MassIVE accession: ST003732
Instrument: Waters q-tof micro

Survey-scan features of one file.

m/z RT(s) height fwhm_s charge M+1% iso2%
102.128 313 1.8e3 7 - - -
816.617 313 1.7e3 2 - - -
824.616 313 1.7e3 2 - - -
793.585 313 1.6e3 2 - - -
364.262 314 9.6e3 3 - - -
523.472 314 5.3e3 2 1 27 -
776.540 314 2.3e3 1 - - -
692.551 314 1.4e3 1 - - -
591.533 314 9.6e3 3 1 41 18
462.297 314 5.8e3 3 1 39 -
553.540 314 1.7e3 3 - - -
285.242 314 5.0e3 3 1 20 -
823.599 314 2.8e3 1 - - -
340.292 314 2.5e3 4 - - -
842.590 314 2.5e3 7 1 41 -
558.509 314 2.5e3 2 - - -
665.465 314 1.5e3 2 - - -
633.579 314 1.4e3 3 - - -
851.584 314 1.4e3 3 - - -
811.641 314 5.3e3 2 - - -
563.464 314 3.4e3 3 1 48 -
740.493 314 2.9e3 3 1 37 28
365.265 314 2.7e3 3 - - -
853.652 314 6.1e3 3 1 28 -
846.599 314 4.6e3 2 1 61 61
746.509 314 3.1e3 4 - - -
567.494 314 2.6e3 2 1 43 -
721.506 314 1.9e3 4 1 52 -
708.503 314 1.7e3 2 - - -
744.554 315 1.1e4 2 1 31 -
549.487 315 1.2e4 2 1 41 -
605.455 315 8.1e3 2 - - -
575.506 315 7.2e3 4 1 38 -
339.290 315 1.0e4 4 - - -
852.648 315 9.7e3 4 - - -
149.024 315 3.2e3 7 - - -
562.535 315 3.1e3 1 - - -
593.516 315 2.7e3 2 - - -
610.540 315 1.0e4 4 - - -
524.541 315 6.1e3 2 1 36 -
708.514 315 2.2e3 3 - - -
338.343 315 2.2e3 4 - - -
802.565 315 3.0e3 2 1 47 -
551.499 315 1.4e3 2 - - -
631.471 316 7.9e3 2 1 36 16
776.534 316 2.6e3 2 - - -
848.652 316 8.6e3 3 1 49 -
744.590 316 2.4e3 1 - - -
812.534 316 2.2e3 6 1 56 63
802.591 316 2.2e3 2 - - -
709.513 316 1.5e3 2 - - -
563.530 316 1.4e3 4 - - -
824.649 316 6.4e3 3 - - -
844.593 316 2.0e3 3 - - -
829.583 316 1.7e3 3 - - -
727.544 316 1.4e3 4 - - -
802.577 316 3.7e3 2 1 60 -
886.631 316 3.6e3 2 1 58 -
904.601 316 3.1e3 2 1 57 -
757.587 316 2.4e3 3 - - -
814.552 317 1.9e3 3 - - -
872.609 317 1.4e3 2 - - -
867.658 317 1.4e3 1 - - -
718.545 317 1.4e3 1 - - -
820.597 317 8.4e3 2 1 42 -
788.531 317 3.7e3 2 - - -
808.617 317 2.8e3 2 1 39 -
793.583 317 2.4e3 3 - - -
878.589 317 8.1e3 3 1 49 20
853.585 317 3.2e3 5 1 39 -
777.561 317 2.7e3 2 - - -
844.615 317 1.6e3 1 - - -
846.669 317 4.5e3 4 1 56 -
563.541 317 2.7e3 4 1 43 -
613.554 317 1.7e3 2 1 63 -
793.631 317 1.6e3 3 - - -
827.646 317 3.2e3 2 - - -
731.578 317 2.9e3 5 - - -
789.536 317 2.2e3 7 - - -
807.624 317 1.6e3 1 - - -
801.649 317 1.6e3 3 - - -
824.624 318 4.0e3 1 - - -
834.533 318 2.3e3 2 - - -
678.545 318 7.1e3 3 1 41 10
853.654 318 2.2e3 3 - - -
841.582 318 1.9e3 4 - - -
733.572 318 3.9e3 2 - - -
834.548 318 2.4e3 2 1 46 -
846.706 318 1.5e3 1 - - -
799.594 318 8.2e3 3 1 55 -
823.635 318 8.0e3 3 - - -
748.613 318 2.6e3 1 - - -
787.656 319 6.1e3 5 - - -
840.569 319 3.6e3 5 - - -
656.571 319 6.0e3 3 1 33 -
611.549 319 2.3e3 2 - - -
623.367 319 2.1e3 3 - - -
804.589 319 4.5e3 3 1 56 -
774.635 319 2.3e3 1 - - -
828.582 319 2.2e3 2 - - -
